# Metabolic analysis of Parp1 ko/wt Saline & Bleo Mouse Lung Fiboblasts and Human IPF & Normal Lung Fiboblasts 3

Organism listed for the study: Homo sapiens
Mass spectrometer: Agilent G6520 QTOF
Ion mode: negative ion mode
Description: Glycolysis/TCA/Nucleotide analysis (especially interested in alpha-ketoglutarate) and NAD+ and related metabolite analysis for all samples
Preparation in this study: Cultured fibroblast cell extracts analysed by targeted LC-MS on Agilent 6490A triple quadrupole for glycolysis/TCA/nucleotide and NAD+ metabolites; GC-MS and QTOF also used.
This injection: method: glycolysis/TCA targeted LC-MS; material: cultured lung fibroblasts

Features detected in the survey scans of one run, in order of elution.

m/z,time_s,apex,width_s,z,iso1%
312.874,1072,1.1e3,10,-,-
332.870,1072,8.8e2,13,-,-
412.879,1072,8.7e2,16,-,-
508.758,1072,8.3e2,13,-,-
412.817,1072,7.8e2,15,-,-
760.654,1072,7.4e2,19,-,-
136.922,1073,8.8e2,9,-,-
472.816,1074,1.1e3,30,-,-
608.748,1074,9.9e2,17,-,-
296.877,1074,7.4e2,10,-,-
338.988,1075,1.3e3,23,-,-
410.816,1075,8.7e2,14,-,-
390.817,1075,7.1e2,11,-,-
156.930,1076,1.9e3,34,-,-
492.787,1076,9.9e2,16,-,-
452.806,1076,9.6e2,20,-,-
434.857,1076,7.8e2,18,-,-
121.033,1076,7.2e2,5,-,-
426.790,1077,1.5e3,28,-,-
334.867,1077,1.3e3,12,-,-
450.835,1078,2.9e3,24,-,-
254.912,1078,1.9e3,20,-,-
336.885,1078,1.5e3,18,-,-
332.875,1078,1.1e3,18,-,-
305.044,1078,1.1e3,13,-,-
572.762,1078,8.2e2,21,-,-
559.064,1078,7.7e2,17,-,-
428.850,1079,2.6e3,22,-,-
236.901,1079,2.3e3,23,-,-
548.813,1079,1.6e3,23,-,-
684.743,1079,1.2e3,13,-,-
175.947,1079,1.2e3,35,-,-
212.903,1079,1.1e3,27,-,-
304.058,1079,9.3e2,11,-,-
468.806,1079,8.5e2,22,-,-
548.808,1080,1.4e3,28,-,-
700.711,1080,1.1e3,24,-,-
307.079,1080,1.1e3,10,-,-
684.735,1080,1.0e3,17,-,-
326.988,1080,7.9e2,23,-,-
744.678,1080,7.7e2,19,-,-
724.679,1080,7.6e2,18,-,-
624.723,1081,1.4e3,21,-,-
372.833,1081,1.3e3,28,-,-
312.879,1081,1.1e3,5,-,-
252.921,1081,1.1e3,35,-,-
171.137,1081,8.4e2,24,-,-
738.672,1081,7.6e2,16,-,-
235.177,1081,7.2e2,17,-,-
229.011,1082,2.8e3,30,-,-
488.791,1082,2.5e3,28,-,-
586.767,1082,2.1e3,24,-,-
336.882,1082,1.1e3,10,-,-
292.865,1082,1.1e3,34,-,-
346.804,1082,8.2e2,20,-,-
252.847,1082,7.8e2,24,-,-
558.062,1083,3.1e3,35,-,-
504.765,1083,2.4e3,23,-,-
602.742,1083,1.8e3,22,-,-
334.860,1083,1.5e3,19,-,-
588.740,1083,1.1e3,9,-,-
722.699,1083,1.1e3,23,-,-
290.863,1083,1.1e3,16,-,-
284.268,1083,1.1e3,25,-,-
291.029,1083,1.0e3,31,-,-
374.841,1083,9.1e2,13,-,-
706.723,1083,9.0e2,12,-,-
508.764,1083,8.3e2,13,-,-
506.763,1083,7.4e2,20,-,-
738.678,1083,7.3e2,10,-,-
564.785,1084,2.1e3,24,-,-
442.765,1084,1.2e3,24,-,-
468.795,1084,7.4e2,10,-,-
410.809,1084,7.2e2,16,-,-
306.834,1085,1.2e3,33,-,-
755.981,1085,8.6e2,40,-,-
444.761,1085,7.2e2,28,-,-
472.811,1087,1.1e3,6,-,-
693.978,1087,7.3e2,55,-,-
310.876,1088,9.9e2,23,-,-
565.048,1088,7.7e2,18,-,-
626.695,1088,7.2e2,5,-,-
236.022,1089,1.4e3,7,-,-
991.283,1091,2.7e3,16,1,47
304.062,1091,2.4e3,20,-,-
588.072,1091,1.9e3,15,1,25
172.899,1091,1.7e3,38,-,-
842.412,1091,1.3e3,9,1,35
999.271,1091,1.0e3,15,-,-
826.742,1091,8.5e2,12,-,-
292.860,1091,8.4e2,8,-,-
364.792,1091,8.1e2,4,-,-
286.834,1091,8.0e2,21,-,-
176.045,1091,7.2e2,23,-,-
308.074,1091,7.1e2,15,-,-
435.116,1092,2.4e3,12,-,-
272.867,1092,1.7e3,44,-,-
826.408,1092,1.5e3,8,-,-
991.089,1092,1.1e3,14,-,-
121.031,1092,8.2e2,27,-,-
846.376,1092,8.1e2,10,-,-
290.866,1092,7.7e2,8,-,-
286.837,1092,7.4e2,12,-,-
604.068,1093,2.7e3,13,-,-
826.065,1093,2.5e3,13,-,-
992.084,1093,1.9e3,17,-,-
307.076,1093,1.3e3,31,-,-
991.079,1093,1.2e3,20,-,-
832.065,1093,9.0e2,7,3,87
991.887,1094,2.8e3,17,-,-
999.075,1094,1.3e3,17,-,-
132.942,1094,1.0e3,35,-,-
992.475,1094,9.2e2,14,-,-
194.902,1094,9.1e2,15,-,-
338.047,1094,7.8e2,22,-,-
825.905,1095,1.6e3,15,3,112
135.894,1095,1.5e3,12,-,-
208.932,1095,9.4e2,18,-,-
826.399,1096,1.9e3,14,-,-
1176.234,1096,9.2e2,51,-,-
845.881,1096,8.2e2,8,2,88
984.012,1096,8.1e2,7,-,-
828.994,1096,7.2e2,10,-,-
747.073,1097,2.6e3,14,1,32
769.054,1097,2.4e3,13,1,32
860.941,1097,1.3e3,16,-,-
844.968,1097,1.2e3,15,-,-
883.000,1097,1.2e3,16,-,-
999.471,1097,9.0e2,22,-,-
116.927,1097,8.3e2,18,-,-
809.002,1097,8.1e2,14,-,-
826.569,1098,1.2e3,17,-,-
272.088,1099,3.0e3,12,1,14
822.985,1099,1.9e3,16,1,37
344.027,1099,9.4e2,20,-,-
143.044,1099,8.4e2,14,-,-
691.049,1099,8.4e2,11,-,-
210.922,1099,7.1e2,7,-,-
998.875,1100,1.0e3,21,-,-
690.055,1100,1.0e3,14,-,-
324.047,1100,1.0e3,8,-,-
655.102,1100,9.8e2,5,-,-
1010.017,1100,7.2e2,22,-,-
601.324,1100,7.2e2,9,-,-
170.905,1101,1.6e3,28,-,-
673.077,1101,1.3e3,14,-,-
261.059,1101,9.8e2,40,-,-
285.096,1101,7.4e2,14,-,-
693.060,1102,1.1e3,13,-,-
615.138,1102,8.0e2,12,-,-
978.973,1102,7.3e2,50,-,-
154.943,1103,2.8e3,8,-,-
672.082,1103,1.6e3,15,-,-
711.032,1103,1.1e3,9,-,-
270.931,1103,9.6e2,22,-,-
601.315,1103,8.8e2,5,-,-
470.252,1103,8.7e2,23,-,-
689.053,1104,3.1e3,14,-,-
782.974,1104,1.2e3,9,1,31
798.942,1104,1.0e3,14,1,40
176.044,1104,8.7e2,25,-,-
1050.111,1106,9.7e2,10,-,-
974.194,1106,9.0e2,7,-,-
1012.154,1107,1.0e3,11,1,51
420.004,1108,1.5e3,15,-,-
299.005,1108,7.2e2,17,-,-
421.995,1109,1.4e3,14,-,-
158.987,1109,7.3e2,11,-,-
497.979,1110,2.6e3,13,1,15
763.061,1110,2.6e3,10,1,33
725.103,1110,2.3e3,9,1,28
475.933,1110,1.7e3,12,-,-
571.908,1110,9.6e2,10,-,-
459.959,1110,8.8e2,13,-,-
440.019,1110,8.3e2,15,-,-
547.871,1110,7.6e2,15,-,-
801.006,1110,7.3e2,8,-,-
171.137,1111,9.5e2,19,-,-
549.863,1111,9.0e2,12,-,-
836.996,1111,8.8e2,7,-,-
764.060,1111,8.8e2,6,-,-
495.927,1111,7.5e2,9,-,-
457.963,1112,1.9e3,15,-,-
509.913,1112,1.3e3,12,-,-
482.002,1112,1.0e3,13,-,-
473.938,1113,2.5e3,13,1,12
241.216,1113,1.7e3,68,-,-
511.906,1113,1.3e3,14,-,-
984.005,1113,9.5e2,27,-,-
152.937,1113,8.4e2,29,-,-
229.013,1114,1.3e3,16,-,-
176.983,1115,1.3e3,30,-,-
284.266,1115,9.6e2,29,-,-
755.982,1115,7.7e2,32,-,-
132.866,1115,7.5e2,24,-,-
286.836,1115,7.3e2,12,-,-
281.248,1116,9.3e2,40,-,-
193.051,1116,8.3e2,29,-,-
249.034,1117,2.3e3,41,-,-
210.919,1118,1.3e3,46,-,-
